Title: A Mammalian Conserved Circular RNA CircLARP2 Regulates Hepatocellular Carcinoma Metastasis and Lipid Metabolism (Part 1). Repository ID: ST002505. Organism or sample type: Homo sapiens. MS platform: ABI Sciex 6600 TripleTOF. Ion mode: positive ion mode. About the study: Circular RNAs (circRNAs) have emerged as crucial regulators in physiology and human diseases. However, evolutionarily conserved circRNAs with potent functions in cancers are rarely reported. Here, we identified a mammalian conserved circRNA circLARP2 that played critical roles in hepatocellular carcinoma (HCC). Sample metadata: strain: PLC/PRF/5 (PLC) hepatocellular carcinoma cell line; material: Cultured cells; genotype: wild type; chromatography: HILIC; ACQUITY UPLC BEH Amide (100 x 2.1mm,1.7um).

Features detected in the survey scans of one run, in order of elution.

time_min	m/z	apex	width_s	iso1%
2.27	302.304	5.6e3	10	-
2.27	211.117	2.8e3	11	-
2.28	816.588	1.7e4	4	46
2.29	242.282	1.4e4	4	19
2.29	480.342	2.8e3	20	-
2.29	840.584	2.4e3	5	50
2.30	820.615	1.4e4	5	42
2.30	233.171	3.9e3	51	-
2.30	860.614	3.2e3	5	59
2.30	222.098	2.3e3	6	-
2.30	854.563	2.3e3	6	52
2.32	834.594	1.8e4	6	48
2.32	244.261	8.2e3	4	20
2.32	235.118	4.2e3	8	14
2.32	830.562	4.0e3	5	44
2.33	796.612	1.1e4	6	43
2.33	836.609	8.6e3	6	43
2.33	764.552	6.1e3	5	53
2.33	774.543	5.6e3	3	52
2.33	776.554	4.0e3	7	55
2.33	828.544	3.6e3	4	50
2.34	804.548	5.6e3	3	58
2.34	214.251	3.4e3	4	-
2.35	812.611	1.8e4	5	45
2.35	748.525	1.7e4	6	60
2.35	742.571	1.3e4	5	47
2.35	385.271	5.2e3	6	31
2.35	364.259	4.8e3	5	24
2.35	798.594	4.6e3	3	55
2.35	696.432	3.6e3	10	47
2.35	607.506	3.5e3	6	54
2.35	752.550	2.7e3	8	-
2.35	214.255	2.7e3	6	-
2.36	814.628	2.2e4	5	52
2.36	724.524	7.5e3	8	44
2.36	361.269	2.6e3	8	20
2.36	779.538	2.4e3	5	-
2.37	780.548	1.7e4	7	48
2.37	800.614	9.3e3	6	62
2.37	824.552	3.9e3	9	57
2.37	361.274	2.6e3	5	21
2.39	773.591	1.6e4	5	-
2.40	756.549	1.8e4	6	47
2.40	651.526	3.3e3	4	-
2.41	282.190	5.3e3	6	-
2.41	186.221	5.2e3	3	-
2.41	627.530	4.7e3	13	45
2.41	758.214	4.5e3	6	45
2.41	625.513	4.0e3	9	61
2.42	690.537	1.4e4	5	51
2.42	748.587	1.2e4	5	-
2.42	798.537	7.7e3	15	49
2.42	764.522	2.9e3	7	-
2.42	623.499	2.6e3	8	49
2.42	316.311	2.4e3	6	-
2.43	748.574	1.5e4	6	26
2.43	768.550	9.9e3	4	-
2.43	599.496	4.0e3	7	53
2.43	740.456	2.8e3	7	-
2.43	730.270	2.8e3	3	42
2.44	202.215	1.9e4	3	14
2.44	770.503	5.5e3	9	55
2.44	742.533	4.4e3	6	-
2.45	720.552	1.6e4	6	47
2.45	702.535	4.3e3	7	-
2.45	726.505	3.2e3	6	-
2.45	767.533	2.6e3	7	-
2.45	765.519	2.5e3	4	-
2.46	692.551	1.2e4	7	39
2.47	728.518	8.3e3	7	43
2.47	369.342	3.9e3	3	-
2.47	717.526	3.2e3	5	-
2.47	601.517	3.0e3	9	-
2.47	524.366	2.9e3	22	-
2.48	603.531	1.4e4	7	42
2.48	317.314	2.7e3	5	-
2.50	577.512	1.1e4	6	36
2.50	575.500	1.0e4	5	42
2.50	700.482	3.3e3	5	54
2.50	738.502	2.4e3	7	-
2.51	522.352	1.7e4	10	32
2.51	155.152	9.3e3	4	10
2.51	577.519	7.9e3	5	49
2.51	279.158	2.5e3	25	-
2.51	691.505	2.4e3	6	-
2.52	549.486	5.2e3	7	41
2.52	544.335	3.7e3	12	-
2.53	367.130	1.7e4	7	22
2.53	134.060	2.3e3	18	-
2.54	175.085	6.2e3	24	-
2.54	389.111	3.8e3	6	20
2.54	208.118	2.4e3	12	-
2.55	160.042	1.5e4	8	9
2.55	335.105	1.5e4	7	20
2.55	529.355	7.3e3	4	33
2.55	173.070	2.9e3	20	-
2.56	357.086	1.6e4	7	19
2.56	176.070	1.3e4	8	11
2.56	373.059	4.9e3	7	21
2.56	497.339	4.1e3	13	19
2.56	218.091	3.6e3	15	-
2.56	346.329	3.2e3	5	-
2.58	174.184	7.6e3	4	-
2.59	678.466	7.7e3	4	38
2.59	776.578	3.2e3	6	48
2.60	676.452	1.9e4	4	39
2.60	698.431	5.5e3	4	34
2.60	518.315	3.1e3	5	32
2.60	274.138	2.5e3	11	-
2.61	119.034	5.7e3	9	-
2.61	362.324	4.1e3	4	-
2.61	275.141	2.7e3	11	21
2.62	672.418	1.1e4	4	38
2.62	636.455	4.4e3	3	35
2.62	688.390	4.0e3	4	32
2.62	304.283	3.4e3	4	-
2.64	648.423	4.2e3	4	-
2.64	113.034	3.2e3	9	-
2.66	232.115	2.4e3	4	-
2.67	170.090	1.5e4	13	10
2.67	252.092	1.1e4	5	14
2.67	725.554	1.0e4	14	47
2.67	258.095	8.6e3	8	14
2.67	189.073	8.4e3	5	-
2.67	303.171	7.8e3	9	-
2.67	344.141	7.6e3	6	23
2.67	741.527	3.3e3	23	-
2.69	110.070	6.5e3	26	-
2.69	290.266	4.7e3	5	19
2.69	596.329	3.8e3	4	-
2.69	622.404	3.4e3	5	37
2.71	572.331	5.9e3	4	-
2.71	467.300	2.6e3	7	49
2.72	550.347	1.9e4	4	35
2.72	168.064	2.6e3	10	-
2.73	454.384	3.1e3	4	-
2.75	102.127	8.9e3	3	-
2.75	186.076	4.4e3	18	13
2.75	254.159	3.2e3	22	17
2.75	548.336	2.5e3	4	-
2.75	599.331	2.5e3	3	-
2.75	236.112	2.5e3	13	23
2.76	524.329	1.0e4	3	31
2.76	338.344	5.3e3	3	-
2.76	138.055	4.2e3	10	11
2.76	608.391	2.7e3	6	39
2.77	428.370	1.4e4	3	36
2.77	522.315	1.3e4	4	30
2.77	204.086	8.1e3	14	-
2.77	554.288	3.4e3	5	-
2.78	262.239	7.4e3	3	-
2.78	343.298	4.5e3	4	-
2.78	240.233	2.7e3	5	-
2.79	398.146	9.3e3	8	-
2.79	414.355	7.4e3	4	29
2.79	203.138	4.2e3	5	13
2.79	149.023	3.3e3	9	-
2.79	424.338	2.8e3	5	-
2.79	240.230	2.6e3	7	-
2.80	267.275	7.9e3	9	-
2.80	742.525	4.6e3	3	-
2.80	508.296	4.0e3	3	42
2.80	412.338	3.4e3	5	-
2.80	543.185	2.3e3	6	-
2.81	113.718	4.1e3	9	-
2.81	397.149	2.7e3	5	-
2.82	86.071	9.2e3	9	-
2.82	372.075	8.3e3	8	22
2.83	386.324	9.7e3	5	26
2.83	236.128	3.3e3	13	-
2.83	399.148	2.3e3	8	-
2.84	811.664	1.4e4	6	47
2.84	761.591	4.0e3	6	-
2.84	312.109	3.2e3	11	-
2.84	261.125	3.2e3	4	-
2.84	340.176	2.7e3	8	-
2.86	813.681	1.3e4	7	49
2.86	290.123	1.2e4	8	-
2.86	785.649	9.7e3	5	43
2.86	150.111	9.0e3	11	19
2.86	294.099	6.5e3	11	-
2.86	262.103	6.4e3	9	-
2.86	145.075	5.0e3	28	16
2.86	358.293	4.6e3	7	-
2.86	707.590	4.3e3	8	-
2.86	138.052	2.7e3	7	-
2.86	132.101	2.5e3	11	-
2.87	677.557	1.1e4	4	37
2.87	757.619	3.3e3	6	45
2.87	314.104	3.0e3	13	-
2.88	436.353	1.5e4	4	20
2.88	370.291	9.6e3	7	25
2.88	238.104	3.3e3	7	15
2.88	799.665	3.1e3	9	61
2.88	536.405	2.9e3	7	27
2.89	731.600	1.9e4	5	43
2.89	370.298	9.5e3	6	-
2.89	275.142	5.6e3	5	-
2.89	570.352	4.4e3	4	-
2.89	339.288	4.1e3	7	-
